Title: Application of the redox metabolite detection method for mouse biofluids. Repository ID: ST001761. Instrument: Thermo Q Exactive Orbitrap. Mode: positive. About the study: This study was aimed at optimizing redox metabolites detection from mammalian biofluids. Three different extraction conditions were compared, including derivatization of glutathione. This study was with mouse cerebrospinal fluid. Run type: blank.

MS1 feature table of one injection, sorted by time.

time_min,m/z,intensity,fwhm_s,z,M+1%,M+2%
14.31,327.077,2.1e4,89,-,-,-
14.31,128.071,2.1e4,100,-,-,-
14.34,118.050,2.0e4,57,-,-,-
14.34,155.982,1.8e4,53,-,-,-
14.34,148.025,1.7e4,59,-,-,-
14.34,166.086,1.7e4,14,-,-,-
14.34,366.874,1.7e4,14,-,-,-
14.34,118.065,1.5e4,9,-,-,-
14.34,142.938,1.5e4,28,-,-,-
14.34,422.337,1.1e4,12,-,-,-
14.36,214.180,1.9e4,56,-,-,-
14.36,194.154,1.7e4,38,-,-,-
14.36,350.326,1.7e4,11,-,-,-
14.36,198.112,1.3e4,27,-,-,-
14.36,324.859,1.3e4,9,-,-,-
14.39,227.164,1.7e4,27,-,-,-
14.39,154.123,1.3e4,8,-,-,-
14.41,382.876,1.9e4,39,-,-,-
14.41,342.169,1.7e4,26,-,-,-
14.41,225.148,1.4e4,14,-,-,-
14.41,279.180,1.3e4,9,-,-,-
14.44,178.122,1.9e4,49,-,-,-
14.44,370.981,1.8e4,12,-,-,-
14.44,234.148,1.4e4,14,-,-,-
14.44,201.148,1.2e4,15,-,-,-
14.46,190.050,2.2e4,26,-,-,-
14.46,130.065,1.5e4,38,-,-,-
14.46,300.904,1.5e4,32,-,-,-
14.46,453.902,1.3e4,11,-,-,-
14.46,277.179,1.3e4,29,-,-,-
14.46,122.970,1.2e4,9,-,-,-
14.46,294.206,9.8e3,9,-,-,-
14.49,167.081,1.8e4,53,-,-,-
14.49,302.868,1.7e4,12,-,-,-
14.49,197.117,1.6e4,39,-,-,-
14.49,400.349,1.6e4,29,-,-,-
14.49,112.076,1.5e4,32,-,-,-
14.49,146.926,1.5e4,6,-,-,-
14.49,173.081,1.3e4,29,-,-,-
14.49,342.861,1.2e4,9,-,-,-
14.51,173.165,1.8e4,58,-,-,-
14.51,250.994,1.3e4,17,-,-,-
14.51,202.144,1.2e4,14,-,-,-
14.54,268.103,2.3e4,162,-,-,-
14.54,137.060,1.5e4,18,-,-,-
14.54,136.112,1.5e4,27,-,-,-
14.57,362.210,1.7e4,42,-,-,-
14.57,234.133,1.6e4,6,-,-,-
14.57,352.971,1.6e4,15,-,-,-
14.57,284.867,1.5e4,27,-,-,-
14.57,251.163,1.3e4,20,-,-,-
14.57,189.122,1.3e4,24,-,-,-
14.57,185.092,1.2e4,15,-,-,-
14.59,178.903,2.1e4,60,-,-,-
14.59,212.164,1.9e4,57,-,-,-
14.59,204.123,1.1e4,33,-,-,-
14.62,251.070,2.3e4,44,-,-,-
14.62,235.154,1.7e4,46,-,-,-
14.62,343.895,1.7e4,49,-,-,-
14.62,133.065,1.6e4,38,-,-,-
14.62,488.357,1.3e4,12,-,-,-
14.64,214.180,2.3e4,15,-,-,-
14.64,453.902,2.1e4,26,-,-,-
14.64,371.101,1.6e4,17,-,-,-
14.64,207.174,1.2e4,33,-,-,-
14.64,177.131,1.2e4,9,-,-,-
14.64,235.189,1.2e4,15,-,-,-
14.67,539.162,1.9e4,66,-,-,-
14.67,213.148,1.7e4,23,-,-,-
14.67,152.107,1.7e4,9,-,-,-
14.67,698.252,1.4e4,12,-,-,-
14.67,141.066,1.3e4,18,-,-,-
14.67,176.989,1.3e4,17,-,-,-
14.69,107.085,1.9e4,50,-,-,-
14.69,118.065,1.6e4,30,-,-,-
14.69,100.039,1.2e4,8,-,-,-
14.72,165.091,2.3e4,44,-,-,-
14.72,183.174,1.6e4,35,-,-,-
14.72,149.096,1.6e4,20,-,-,-
14.72,154.050,1.4e4,20,-,-,-
14.72,139.087,1.3e4,26,-,-,-
14.74,212.986,2.3e4,190,-,-,-
14.74,184.920,1.8e4,33,-,-,-
14.74,198.950,1.5e4,27,-,-,-
14.77,244.190,2.2e4,9,-,-,-
14.77,175.096,1.6e4,17,-,-,-
14.77,124.097,1.5e4,36,-,-,-
14.77,215.127,1.3e4,12,-,-,-
14.77,161.093,1.2e4,18,-,-,-
14.77,664.461,1.1e4,14,-,-,-
14.79,151.075,2.2e4,79,-,-,-
14.79,116.053,1.9e4,116,-,-,-
14.79,224.185,1.4e4,20,-,-,-
14.82,221.074,2.1e4,130,-,-,-
14.82,832.238,1.8e4,52,-,-,-
14.82,121.040,1.8e4,11,-,-,-
14.82,136.112,1.6e4,11,-,-,-
14.82,83.085,1.3e4,15,-,-,-
14.82,317.149,1.1e4,11,-,-,-
14.82,179.091,1.1e4,17,-,-,-
